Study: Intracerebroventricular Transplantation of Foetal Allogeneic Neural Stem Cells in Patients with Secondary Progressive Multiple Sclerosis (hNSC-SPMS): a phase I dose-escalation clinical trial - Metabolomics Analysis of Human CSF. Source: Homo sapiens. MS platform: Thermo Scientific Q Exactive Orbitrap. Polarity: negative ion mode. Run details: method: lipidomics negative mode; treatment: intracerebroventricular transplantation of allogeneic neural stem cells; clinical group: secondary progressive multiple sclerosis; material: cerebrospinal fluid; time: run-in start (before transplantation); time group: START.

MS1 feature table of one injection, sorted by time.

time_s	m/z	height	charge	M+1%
82	153.102	8.0e4	-	-
82	238.678	6.2e4	-	-
82	255.055	4.0e4	-	-
82	227.140	3.0e4	-	-
82	436.206	2.2e4	-	-
82	223.740	1.3e4	-	-
82	146.024	8.6e3	-	-
82	146.965	5.7e4	-	-
82	248.079	5.6e4	-	-
82	282.995	2.4e4	-	-
82	353.014	2.4e4	-	-
82	168.066	2.1e4	-	-
82	201.322	2.1e4	-	-
82	138.066	1.2e4	-	-
83	202.029	8.0e4	-	-
83	161.045	6.4e4	-	-
83	151.087	5.3e4	-	-
83	286.167	3.1e4	-	-
83	301.006	2.5e4	-	-
83	223.133	2.4e4	-	-
83	252.135	1.9e4	-	-
83	242.140	1.8e4	-	-
83	282.183	1.7e4	-	-
83	297.244	1.6e4	-	-
83	244.156	1.6e4	-	-
83	146.081	1.6e4	-	-
83	206.118	1.5e4	-	-
83	447.082	1.5e4	-	-
83	131.070	8.4e3	-	-
83	226.987	6.8e4	-	-
83	377.058	5.8e4	-	-
83	236.977	4.5e4	-	-
83	377.985	2.5e4	-	-
83	399.040	2.2e4	-	-
83	375.042	2.2e4	-	-
83	171.019	1.6e4	-	-
83	142.050	1.0e4	-	-
83	139.075	1.0e4	-	-
83	134.046	9.6e3	-	-
83	154.946	8.8e3	-	-
84	743.140	3.7e4	-	-
84	462.139	1.5e4	-	-
84	142.086	1.4e4	-	-
84	195.077	1.0e4	-	-
84	137.034	7.4e3	-	-
84	152.071	3.2e4	-	-
84	229.110	2.4e4	-	-
84	170.093	1.2e4	-	-
85	140.071	9.6e4	-	-
85	150.066	9.0e4	1	11
85	264.136	2.5e4	-	-
85	287.152	1.8e4	-	-
85	226.120	1.6e4	-	-
85	200.128	1.4e4	-	-
85	134.060	1.4e4	-	-
85	173.082	1.3e4	-	-
85	194.982	9.0e3	-	-
85	159.938	8.7e3	-	-
85	236.992	8.5e4	-	-
85	351.035	2.0e4	-	-
85	152.967	1.6e4	-	-
86	269.151	6.4e4	-	-
86	583.257	3.8e4	-	-
86	233.129	2.3e4	-	-
86	301.085	6.1e4	-	-
86	209.067	4.1e4	-	-
86	344.039	3.7e4	-	-
86	302.078	3.5e4	-	-
86	196.097	2.0e4	-	-
86	335.975	1.5e4	-	-
86	381.071	8.6e4	1	33
86	395.244	4.5e4	-	-
86	219.008	2.2e4	-	-
86	179.093	1.8e4	-	-
86	169.016	1.7e4	-	-
87	192.981	2.2e4	-	-
87	150.066	8.4e4	-	-
87	221.049	6.7e4	-	-
87	248.141	6.5e4	-	-
87	163.087	6.4e4	-	-
87	224.671	5.0e4	-	-
87	184.097	4.1e4	-	-
87	430.686	2.8e4	-	-
87	173.118	2.0e4	-	-
88	153.102	8.0e4	-	-
88	206.996	8.0e4	-	-
88	223.677	7.2e4	-	-
88	146.965	6.1e4	-	-
88	148.076	5.2e4	-	-
88	250.156	4.8e4	-	-
88	255.135	4.6e4	-	-
88	227.004	4.2e4	-	-
88	403.053	3.5e4	-	-
88	175.087	3.3e4	-	-
88	156.066	2.2e4	-	-
88	141.052	1.2e4	-	-
88	335.570	9.7e4	-	-
88	143.045	6.4e4	-	-
88	243.035	5.1e4	-	-
88	214.144	3.1e4	-	-
